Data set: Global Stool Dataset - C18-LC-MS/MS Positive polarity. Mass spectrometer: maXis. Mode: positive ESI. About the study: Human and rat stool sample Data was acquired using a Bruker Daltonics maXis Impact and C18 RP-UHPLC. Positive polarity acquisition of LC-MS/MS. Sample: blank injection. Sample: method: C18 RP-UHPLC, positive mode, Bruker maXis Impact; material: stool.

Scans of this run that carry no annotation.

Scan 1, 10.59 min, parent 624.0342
393.9697,4
415.9707,3
475.9900,3
477.9884,9
540.0070,15
558.0179,3
622.0289,100
624.0371,4

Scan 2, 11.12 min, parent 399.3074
130.9798,15
172.0695,17
179.9753,19
180.9954,15
189.0058,18
193.9290,15
283.2566,15
314.2323,20
333.2373,23
399.3069,100

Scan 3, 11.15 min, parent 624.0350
393.9730,5
413.9792,4
475.9926,4
477.9896,7
540.0046,15
558.0153,5
622.0298,100
624.0336,3

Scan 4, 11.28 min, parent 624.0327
351.9576,4
393.9704,7
415.9766,4
455.9814,4
475.9944,4
477.9852,8
540.0040,16
541.0117,3
558.0168,5
622.0283,100

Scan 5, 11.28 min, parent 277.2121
121.0271,16
136.9217,9
145.0877,9
147.1203,11
149.0227,100
150.0246,17
201.0434,10
234.1290,12
236.8921,9
249.1597,9

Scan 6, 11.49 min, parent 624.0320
331.9520,4
393.9705,3
415.9736,4
455.9852,5
475.9919,5
477.9918,10
540.0062,17
558.0156,6
622.0286,100
624.0312,5

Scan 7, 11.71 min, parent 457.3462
126.0384,11
133.9318,19
158.9959,11
213.1623,9
248.8862,10
301.1473,12
330.8124,10
341.2428,11
395.1597,10
457.3471,100

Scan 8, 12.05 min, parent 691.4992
190.1224,7
212.9738,6
292.1268,7
309.8398,7
311.1603,7
359.1573,7
397.2371,9
437.0397,8
575.3615,7
691.4962,100

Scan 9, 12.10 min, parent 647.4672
157.1168,6
164.9228,6
170.0055,7
193.0968,6
219.0269,7
327.2263,9
328.1931,7
330.8742,6
623.4121,6
647.4744,100

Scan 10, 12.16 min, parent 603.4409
301.1420,8
309.2139,6
325.2110,7
327.2303,12
331.2213,6
352.7520,6
373.1731,6
521.7364,6
531.5165,8
603.4431,100

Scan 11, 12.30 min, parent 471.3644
132.0512,9
140.0916,10
160.9923,10
169.0375,9
184.9776,9
209.9245,10
334.1689,9
386.8313,9
469.3997,12
471.3644,100

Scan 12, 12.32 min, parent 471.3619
118.0896,10
119.8870,11
140.0687,22
165.1278,17
172.0173,10
176.8820,10
209.0986,12
448.2682,11
469.3632,17
471.3636,100

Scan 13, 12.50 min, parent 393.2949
140.9978,23
149.0222,100
150.0245,23
156.9799,25
158.9936,22
173.0102,60
174.9923,39
185.0074,23
198.9970,34
203.0271,25

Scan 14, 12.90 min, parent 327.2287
93.0688,10
115.9714,13
116.9796,9
190.1386,11
210.8809,11
217.8861,11
253.9065,9
255.2036,13
325.2227,16
327.2269,100

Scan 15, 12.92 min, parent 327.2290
117.0915,11
135.1155,12
138.0941,13
143.1096,11
159.9698,10
187.1140,14
262.9001,12
284.3011,11
325.2151,13
327.2277,100

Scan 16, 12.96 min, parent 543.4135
139.1519,9
162.9908,9
266.1825,10
287.2076,10
373.2265,13
374.0833,9
377.0379,9
377.2850,9
505.9304,10
543.4214,100

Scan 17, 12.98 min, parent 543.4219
161.0854,10
288.7524,9
325.2213,8
327.2211,14
431.6992,8
444.6768,10
463.0739,8
540.5219,8
541.0997,9
543.4184,100

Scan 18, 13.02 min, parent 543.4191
173.0145,15
232.0888,14
289.1410,13
305.2000,15
361.2922,13
365.1753,15
397.0544,16
507.3082,15
541.4744,14
543.4223,100

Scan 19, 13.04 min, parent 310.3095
114.0913,12
122.0667,12
125.0250,11
143.1119,12
151.0447,10
166.1168,10
168.1366,11
170.1582,10
180.0632,12
310.3077,100

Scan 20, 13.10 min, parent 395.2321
98.9620,52
115.9615,48
126.9804,45
134.0979,100
174.9862,62
184.9874,68
199.0359,47
219.2119,47
349.2393,63
393.2089,63

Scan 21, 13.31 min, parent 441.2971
145.0540,14
153.1282,16
184.8854,18
315.1565,15
327.2020,13
334.7973,16
360.1938,13
383.2713,15
438.4990,100
439.5126,34

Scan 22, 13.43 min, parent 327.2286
108.1305,9
181.1690,8
233.9070,11
243.8973,14
251.9037,10
256.8929,9
258.1875,13
284.2916,9
325.2164,10
327.2260,100

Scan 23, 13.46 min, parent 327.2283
117.9641,10
129.0641,9
135.1249,9
172.0848,10
192.8658,10
233.8975,18
253.9065,11
325.2126,12
325.3307,11
327.2284,100

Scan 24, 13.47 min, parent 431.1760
156.9769,6
193.0936,6
198.9909,6
235.2670,7
384.3326,6
403.3728,6
415.1420,8
416.1556,12
429.3212,8
431.1776,100

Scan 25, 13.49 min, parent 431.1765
176.9822,9
177.1250,7
184.8889,12
197.0134,7
237.1550,7
269.0372,7
416.1447,10
417.1518,9
429.3214,9
431.1750,100

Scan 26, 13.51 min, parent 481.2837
223.0306,12
223.2117,13
238.2552,12
247.1485,12
255.1209,12
265.2976,12
315.1714,12
347.0922,12
425.8215,12
481.2818,100

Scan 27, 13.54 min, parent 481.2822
199.0049,11
201.1615,8
217.8835,8
285.2601,10
315.1838,8
361.1368,11
422.3094,10
425.3580,9
437.3598,13
481.2824,100

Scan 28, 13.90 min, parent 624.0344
331.9536,4
415.9728,4
455.9825,5
475.9991,3
477.9863,5
540.0044,14
558.0162,6
622.0276,100

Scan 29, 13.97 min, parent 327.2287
115.9659,12
117.9577,10
124.0834,7
147.0804,10
192.8784,9
230.8599,9
233.8949,19
235.8887,12
325.2146,10
327.2268,100

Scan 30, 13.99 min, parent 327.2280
124.0865,8
148.0861,10
186.2211,7
212.8747,9
215.8890,9
216.8858,8
233.8967,11
245.8894,10
283.2818,7
327.2275,100

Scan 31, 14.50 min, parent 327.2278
167.0068,9
169.9170,7
186.2189,8
210.8787,9
215.8918,9
220.8664,15
230.8608,7
235.8939,14
325.2094,22
327.2265,100

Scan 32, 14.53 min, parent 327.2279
115.9639,11
116.9710,11
126.9677,11
217.8878,10
228.8914,12
230.8841,13
233.8988,17
238.8790,11
325.2107,18
327.2269,100

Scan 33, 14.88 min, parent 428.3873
140.9986,15
144.9941,14
159.0658,11
189.0042,14
205.0556,13
261.0957,13
285.9925,17
346.8329,16
426.2795,12
428.3843,100

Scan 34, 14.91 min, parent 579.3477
158.9581,13
242.0966,14
249.0522,15
254.1124,12
283.0856,12
327.2266,12
417.2636,12
531.2912,13
577.3279,14
579.3465,100

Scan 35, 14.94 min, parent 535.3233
132.9869,13
158.9807,14
208.9662,13
231.0512,13
281.8662,11
336.7934,12
371.2168,12
381.8117,15
533.2081,14
535.3246,100

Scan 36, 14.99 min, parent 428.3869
158.9644,10
170.9932,15
181.0378,10
195.0735,11
219.1351,13
271.0917,10
291.1552,10
341.1667,11
345.2317,10
428.3840,100

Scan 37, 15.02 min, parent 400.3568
163.0868,7
172.1275,15
259.2006,12
271.2322,8
279.1325,6
284.2602,12
384.3230,10
385.3303,8
398.2427,10
400.3550,100

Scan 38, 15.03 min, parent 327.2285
117.9576,25
210.8824,22
215.8900,26
217.8847,17
220.8700,24
233.8996,32
235.8943,22
261.8882,16
325.2115,22
327.2303,100

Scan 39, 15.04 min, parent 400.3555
136.0158,8
172.1297,17
235.0961,9
303.7185,7
384.3338,10
385.3162,11
397.2954,8
398.2294,8
398.3413,11
400.3553,100

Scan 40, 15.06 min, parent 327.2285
115.9584,15
186.2181,18
215.8929,21
224.8551,17
230.8727,17
233.8943,17
243.8796,14
261.8978,15
325.2124,16
327.2275,100

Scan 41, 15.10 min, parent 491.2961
162.0302,17
200.0719,12
225.0358,15
345.2503,16
432.2483,13
451.1591,18
459.4084,12
488.3751,12
489.3042,17
491.2932,100

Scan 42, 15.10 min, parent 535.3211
89.0646,17
236.0878,12
254.2960,16
333.1696,13
341.1924,13
350.9578,13
359.1264,12
379.7944,13
429.0967,12
535.3204,100

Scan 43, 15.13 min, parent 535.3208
163.1378,11
174.1299,12
226.8973,14
227.0770,15
312.9891,12
329.0860,11
410.1823,12
453.7933,14
480.2823,12
535.3206,100

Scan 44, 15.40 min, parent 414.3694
101.0750,12
116.0505,22
172.1143,9
229.9725,11
233.0647,10
283.1154,10
299.1920,10
343.2218,10
349.1763,9
414.3682,100

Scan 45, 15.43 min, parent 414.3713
116.0505,32
171.1474,12
181.0245,13
195.0625,12
198.9517,12
279.0930,13
325.2140,12
354.2874,12
398.3463,24
414.3691,100

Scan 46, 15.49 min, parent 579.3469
100.0763,13
135.0070,11
207.1224,11
241.9912,10
243.0840,12
264.1137,12
317.1877,10
327.2278,10
373.2297,11
579.3499,100

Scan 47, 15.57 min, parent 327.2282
192.8693,20
210.8828,18
215.8923,24
220.8702,18
228.8934,17
233.8961,40
251.9133,18
261.8940,24
325.2098,41
327.2295,100

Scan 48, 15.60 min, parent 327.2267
115.9654,10
116.9695,10
186.2206,11
215.8856,22
220.8668,12
222.8606,15
233.8972,16
238.8853,10
325.2086,17
327.2281,100

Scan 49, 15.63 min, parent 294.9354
115.9626,100
117.9590,39
118.9564,9
148.1151,10
211.9409,13
213.9383,14
229.9549,21
233.1375,11
247.9666,14
249.9605,11

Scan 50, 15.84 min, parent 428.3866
169.0162,8
189.0000,7
189.1530,7
217.0305,15
253.1467,8
291.1655,7
339.1611,7
412.3598,13
426.2917,12
428.3875,100

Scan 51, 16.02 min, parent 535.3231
124.9915,12
234.0793,17
282.9716,13
289.8001,14
315.2366,12
336.8061,13
453.7847,17
532.2945,13
533.4692,14
535.3222,100

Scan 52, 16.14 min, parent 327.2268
124.0867,9
137.1332,9
148.0896,13
154.0839,10
165.0959,9
166.1012,10
186.2213,15
215.1253,10
325.2112,12
327.2274,100

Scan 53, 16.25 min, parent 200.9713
96.9366,100
97.9423,15
113.9401,20
114.9451,37
124.9412,18
137.9622,37
141.9347,21
155.9727,20
159.9415,16
177.9534,15

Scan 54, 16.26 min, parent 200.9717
93.9723,20
96.9367,100
97.9392,17
114.9479,47
137.9626,48
141.9350,22
142.9313,19
155.9761,22
159.9440,17
179.9593,20

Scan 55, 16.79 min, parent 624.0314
393.9699,4
415.9715,3
477.9880,7
540.0042,14
558.0167,5
622.0292,100

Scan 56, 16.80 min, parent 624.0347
455.9847,4
475.9936,3
477.9895,6
540.0054,15
558.0152,3
622.0289,100
624.0350,3

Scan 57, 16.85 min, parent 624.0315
393.9704,4
413.9760,4
455.9876,4
475.9934,4
477.9891,7
540.0052,15
558.0145,5
622.0297,100
624.0326,3

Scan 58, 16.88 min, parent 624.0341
393.9709,4
455.9872,3
475.9924,3
477.9885,6
540.0064,11
558.0161,5
622.0290,100
